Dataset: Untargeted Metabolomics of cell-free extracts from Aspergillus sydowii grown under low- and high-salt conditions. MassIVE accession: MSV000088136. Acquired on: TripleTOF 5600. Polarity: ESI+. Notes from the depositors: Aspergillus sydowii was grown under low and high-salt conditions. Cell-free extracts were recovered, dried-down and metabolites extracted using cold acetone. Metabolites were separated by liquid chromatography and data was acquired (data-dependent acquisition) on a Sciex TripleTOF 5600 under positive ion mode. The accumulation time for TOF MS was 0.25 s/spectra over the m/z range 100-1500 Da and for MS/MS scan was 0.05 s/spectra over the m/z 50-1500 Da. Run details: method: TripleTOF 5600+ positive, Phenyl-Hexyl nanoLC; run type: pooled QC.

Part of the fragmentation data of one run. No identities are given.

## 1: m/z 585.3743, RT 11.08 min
strong (>30%): 585.369
medium (5-30%): 284.185 184.168 385.269
weak (<5%): 485.282 415.181 285.179 445.252 399.221 166.158 245.148

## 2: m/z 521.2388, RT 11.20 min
strong (>30%): 261.122 521.245 295.114
medium (5-30%): 283.041 281.057 295.052 281.039 327.050 233.118 328.973 313.133 282.048 390.215
weak (<5%): 147.064 260.108 326.958 311.056 227.151 475.196 475.249 357.059 261.155 247.105 216.979 187.107 512.705 227.132 475.176 475.212 247.124

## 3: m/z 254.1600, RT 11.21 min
strong (>30%): 163.059 145.049
medium (5-30%): 85.031 254.159 127.040
weak (<5%): 162.078

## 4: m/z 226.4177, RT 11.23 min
strong (>30%): 185.129 177.075
medium (5-30%): 208.114 180.059

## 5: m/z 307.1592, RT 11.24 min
strong (>30%): 249.120 307.158
medium (5-30%): 298.158 261.125 173.098 147.121 113.074
weak (<5%): 129.125 293.082 230.128 227.129 173.014 295.097 289.122 267.125 70.066

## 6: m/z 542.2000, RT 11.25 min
strong (>30%): 506.177 450.115
medium (5-30%): 524.187 463.131
weak (<5%): 478.187 365.100 241.996 468.112 367.103 340.091 524.219 237.002 348.090 223.991 468.139 463.158 366.115 488.176 496.215 252.011 298.071 508.174 316.069 463.181 407.064 252.046 252.064

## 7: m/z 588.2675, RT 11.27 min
strong (>30%): 362.187
medium (5-30%): 497.232 362.690 227.139 417.218 418.210 515.249
weak (<5%): 547.167 499.107 542.165 361.677 498.239 199.142 356.162 342.188 272.150 418.236 270.143 271.143 486.256 442.256 316.021 582.283 414.252 321.023 485.278 321.044 416.210 343.184 188.103 228.136 496.200 242.149 86.098 469.234 315.086

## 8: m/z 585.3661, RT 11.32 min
strong (>30%): 359.178 585.371
medium (5-30%): 359.680 491.214 227.139 246.113 385.267 284.185
weak (<5%): 265.086 492.218 368.182 286.136 402.212 472.243 509.225 102.092

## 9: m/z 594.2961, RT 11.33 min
strong (>30%): 227.136 509.185 283.057
medium (5-30%): 507.182 327.060 548.187 281.040 267.026 508.181 368.163 509.687 542.737 368.084 502.178 228.141 557.221 548.213
weak (<5%): 350.087 502.198 556.726 507.219 498.226 510.190 585.763 322.057 367.144 505.171 576.209 368.673 368.062 557.244 367.665 491.173 557.744 284.062 280.014

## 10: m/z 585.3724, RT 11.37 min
strong (>30%): 585.371
medium (5-30%): 359.178 491.213 227.137 359.679
weak (<5%): 473.202 265.085 284.185 202.106 492.218 385.268 485.354 402.210 467.350 246.112 302.196 228.141 102.092 286.140 184.170 474.207 509.230

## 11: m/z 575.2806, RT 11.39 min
strong (>30%): 509.233 472.200
medium (5-30%): 302.135 438.226 410.240 471.229 171.073 481.234 284.123 481.253 543.243 454.191 227.102 397.168 325.150 471.209 339.166 396.176 551.304 438.196 301.152 397.186 369.184 381.178 359.154 285.150 525.229 143.115 396.193 463.218 368.195 70.067 412.192 384.178
weak (<5%): 491.237 523.307

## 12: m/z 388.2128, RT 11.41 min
strong (>30%): 355.066 227.136 266.995 265.087
medium (5-30%): 312.077 296.112 359.176 143.117 371.106 244.154 388.209 353.223 183.146 275.116 342.081 246.110 324.062 370.172 381.204 281.041 313.183 300.062 299.076 275.130 278.142 256.023 188.124 284.068 171.105 268.120 329.178
weak (<5%): 86.096 283.041

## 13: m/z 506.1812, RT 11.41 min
strong (>30%): 506.179
medium (5-30%): 468.348 463.131
weak (<5%): 323.056 348.099 478.188 408.115 341.062 470.350 281.059 460.169 402.116 365.094 347.091 450.126 366.111 324.060 390.097 504.553 252.046 236.995 298.058 378.083 347.066 237.046

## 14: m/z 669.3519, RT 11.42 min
strong (>30%): 669.351 541.297
medium (5-30%): 594.327 286.175 576.309 343.196 384.183 366.172 598.315 651.348
weak (<5%): 481.229 238.113 566.334 155.080 499.252 651.322 566.310 183.148 268.164 466.252 256.129 309.158 434.211 227.139 594.369 523.289 373.198 438.270 580.292 463.223 448.249 240.170 479.260 338.180 630.297 497.218

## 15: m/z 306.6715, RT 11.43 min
strong (>30%): 249.123 143.118 272.160 171.073 169.131
medium (5-30%): 70.067 268.123 197.125 171.116 86.099 155.080 76.041 143.078 228.103 226.151 170.105 261.083 229.062 247.982 240.184
weak (<5%): 72.084 177.059 272.185 243.128 226.142 75.059 144.128 127.082 254.140 233.770

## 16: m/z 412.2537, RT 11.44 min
strong (>30%): 367.194
medium (5-30%): 412.249 324.053 366.147 228.143 324.076 227.135
weak (<5%): 187.099 298.059 221.996 281.035 330.056 324.108 261.128 173.087 325.065 305.161 86.092 279.143 131.073 392.166 322.075 319.124 199.102 310.056 294.073 155.072 243.123 389.142 366.048 366.110 72.084 186.036 323.161 175.091 111.040

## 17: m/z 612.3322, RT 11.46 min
strong (>30%): 442.228
medium (5-30%): 367.195 272.159 339.201
weak (<5%): 396.252 197.127 169.133 268.125 329.183 509.308 143.117 171.073 155.079 424.251 254.162

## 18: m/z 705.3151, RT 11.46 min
strong (>30%): 260.123 446.203 577.258 418.211
medium (5-30%): 188.103 577.286 290.153 446.218 171.079 401.182 428.183 375.167 299.125 407.179 407.198 559.258 687.327 559.230 318.140 318.125 318.156 652.292
weak (<5%): 268.134 531.267 488.208 120.076 355.142 344.173 559.203 299.146 431.202 357.191 288.128 271.139 242.112 318.172

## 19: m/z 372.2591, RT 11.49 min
strong (>30%): 327.200 356.068 372.259
medium (5-30%): 326.052 267.998 133.084 266.999 177.112
weak (<5%): 89.060 221.139 283.174 282.044 326.091 73.047 355.066 282.023 239.144 331.058 195.125 309.194 285.062

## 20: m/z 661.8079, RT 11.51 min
strong (>30%): 553.262 286.138 610.277 189.087 375.152
medium (5-30%): 456.208 550.257 554.248 545.250 228.097 554.275 268.128 493.264 300.155 611.285 287.146 527.240 452.211 347.164 187.071 343.164 357.143 488.231 70.067 509.238 506.217 226.119 460.227 562.212 171.076 325.153 460.247

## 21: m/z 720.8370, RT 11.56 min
strong (>30%): 318.131
medium (5-30%): 596.293 510.244 143.079 400.191 499.239 319.141 712.334 205.090 171.072 205.077 431.194 272.129 587.047 300.127 502.227 254.115 127.086 187.109 706.337 694.323
weak (<5%): 670.351 653.285 653.321 224.110 404.183 319.119 299.131 271.142 605.280 148.060 568.286 129.107 465.200 340.163 188.099

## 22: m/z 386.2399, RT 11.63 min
strong (>30%): 341.175 386.243 282.051 323.162 133.083 297.990
medium (5-30%): 341.195 70.065 340.068 177.105 368.199 314.150 305.700 298.076 296.105 282.036 222.077 209.110 189.082 368.168 345.045 147.064 239.153 148.064 369.193 311.034 284.186 252.090
weak (<5%): 212.013 169.092

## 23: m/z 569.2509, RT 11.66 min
strong (>30%): 569.251 284.138 227.098
medium (5-30%): 70.069 284.119 270.142 395.163 495.244 458.958 551.241 286.145 434.178 535.239 452.168 406.186 171.077 286.116 286.134 243.147 86.093 189.085
weak (<5%): 414.217 395.144 270.164 68.052

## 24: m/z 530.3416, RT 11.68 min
strong (>30%): 170.153 467.346 439.307 421.311
medium (5-30%): 286.162 454.339 302.200 453.324 467.363 288.155 469.329 439.331 183.162 451.329 153.148 166.161 168.134 451.303 226.112 138.123
weak (<5%): 302.104 138.131 116.075 454.312 453.303 453.359 159.088 152.137 142.130 70.065 170.175 142.118 268.143 210.093 202.097 158.120

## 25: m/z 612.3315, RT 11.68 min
strong (>30%): 612.339
medium (5-30%): 366.180 229.153 484.269 384.176 384.196 286.173 414.174 238.116 484.294 327.162 594.298 70.066 155.087 356.069 268.133 366.152 497.249 535.242
weak (<5%): 414.212 466.266 387.237 519.737 199.108 530.282 339.155 508.239 321.164 309.160 465.729 463.217 437.212 385.209 326.182 300.167 519.263

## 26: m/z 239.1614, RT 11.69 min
strong (>30%): 193.043 202.106 221.086 151.032 197.073 193.146
medium (5-30%): 143.089 197.129 221.123 203.109 122.999 123.115 211.156 227.144 165.011 155.065 221.038 151.044 151.101 221.106 197.979 184.134 169.910 156.098 221.075 89.062 181.058 179.034 116.961 145.048
weak (<5%): 204.111 193.008 179.064 145.010 143.097 127.048

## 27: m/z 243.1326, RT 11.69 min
strong (>30%): 243.131 197.126 132.102
medium (5-30%): 86.096 143.093
weak (<5%): 225.121 129.066 71.088 183.059 141.061 197.034 197.081 84.047

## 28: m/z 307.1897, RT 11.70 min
strong (>30%): 307.185 207.137 202.105
medium (5-30%): 130.084 123.117 249.125 145.044 284.178 261.170 173.009 243.147 265.086 143.092 261.094 247.103 162.077
weak (<5%): 156.098 219.156 217.134 192.103 245.165 261.140 247.109 245.148 220.177 215.032 191.022 145.055 243.065 133.083 95.091 265.071 203.111 71.071

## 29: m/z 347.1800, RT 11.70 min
strong (>30%): 270.168 311.196
medium (5-30%): 329.177 189.128 242.131 102.094 86.097 152.111 152.140 188.129 184.172 311.212 152.121 216.134 311.168 301.053 301.112 132.102 283.052 154.121 270.203 96.080
weak (<5%): 120.067 187.139 329.134 301.077 225.097 86.062 302.195 259.200 202.125 169.096

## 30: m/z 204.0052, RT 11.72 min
strong (>30%): 158.973 158.116
medium (5-30%): 158.003 145.964 130.980 188.984 204.005 176.985 102.950 86.097 186.113 116.961 157.959 132.103 169.088
weak (<5%): 159.983 187.090 145.951 114.982 72.940 159.107 148.063 87.961 129.974 117.973 102.050 114.990 157.971 151.073 131.980

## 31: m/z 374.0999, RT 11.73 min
strong (>30%): 358.069 269.996
medium (5-30%): 268.000 268.998 374.099 160.099 357.067 207.127 356.076 73.050
weak (<5%): 284.053 356.173 282.059 207.117 271.975 74.049 356.130 269.019 330.186 202.096 75.044 288.012 267.010 195.127 342.033 282.011 274.160 266.989 133.090 235.121 225.066 121.083 208.036 195.116

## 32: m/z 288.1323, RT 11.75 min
strong (>30%): 288.136 130.064
medium (5-30%): 270.128 202.105 195.946 241.984 170.058 165.899 132.083 270.198
weak (<5%): 143.097 243.145 216.124 242.129 229.221 197.955 123.115 258.157 127.076 227.133 85.063 165.088 198.132 183.920 169.076 271.174 270.016 260.157 69.072 200.174 112.118 194.939 165.099 159.077 223.975 150.013

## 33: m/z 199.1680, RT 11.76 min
strong (>30%): 111.114 181.087 69.072 111.127 111.050 157.061
medium (5-30%): 111.042 157.975 137.150 183.111 139.078 135.085
weak (<5%): 71.049

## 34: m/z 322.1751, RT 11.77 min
strong (>30%): 260.112 188.985 302.199 234.019 166.087 129.103 158.974 188.010
medium (5-30%): 281.036 193.139 157.100 132.962 304.162 203.057 219.097 281.055 102.093 175.978 123.117 120.078 160.996 220.080 218.997 286.128 234.184 160.983 260.135 236.066 131.954 116.964 190.001 264.135
weak (<5%): 192.016 123.125 203.046 263.016

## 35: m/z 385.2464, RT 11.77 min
strong (>30%): 229.156 385.252
medium (5-30%): 202.105 281.049 285.184 286.178 318.212 215.135 367.190 284.853 254.146 303.202 268.162 155.081 285.686 123.115
weak (<5%): 143.094 351.890 339.225 124.114 147.070 70.064 367.143 340.211 339.067 324.205 207.038 318.228 317.888 284.688 145.047 286.162 212.062 351.913 166.167 295.097

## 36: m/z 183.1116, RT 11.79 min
strong (>30%): 183.110 155.118
medium (5-30%): 155.046 141.958 127.017 127.121 105.035 137.964 137.055 97.968 155.066 98.984
weak (<5%): 165.086 138.971 137.103 80.992 141.055 165.049 137.133 123.077 141.937 147.084 98.096 165.164 155.985

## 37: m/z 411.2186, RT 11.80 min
strong (>30%): 411.216
medium (5-30%): 393.137 155.070 305.083 133.087 323.097 89.058 261.128 99.042 367.199 217.107 351.129 177.111 261.141 323.174 111.043 199.098 173.080
weak (<5%): 305.156 219.103 243.124 87.042 195.120 345.104 323.116 125.060 349.186 131.072 175.101 69.035 287.140 281.108 137.064 129.059 321.047 262.132

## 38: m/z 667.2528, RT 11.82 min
strong (>30%): 525.272 522.719 341.015 173.092 641.326 574.218 615.740 501.204 429.098
medium (5-30%): 476.236 616.249 385.258 440.245 574.734 447.721 367.193 451.186 438.202 580.233 524.748 497.250 325.191 608.324 70.068 211.142 585.238 472.681 355.068 612.308 268.162 517.349 501.245

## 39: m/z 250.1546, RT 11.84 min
strong (>30%): 200.128 202.108 204.006 143.096 123.119 184.134
medium (5-30%): 216.133 158.971 208.076 198.158 188.992 130.978 180.116 162.109 145.966 158.983 159.063 188.974 140.145 157.962 58.068 171.123 160.011 157.998 145.953 232.132 102.948 227.144 158.010 206.026 204.033 161.971 146.008 245.144
weak (<5%): 192.006 159.053

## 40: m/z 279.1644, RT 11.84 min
strong (>30%): 149.023 86.097
medium (5-30%): 166.086 205.081 233.166
weak (<5%): 201.046 120.080 261.114
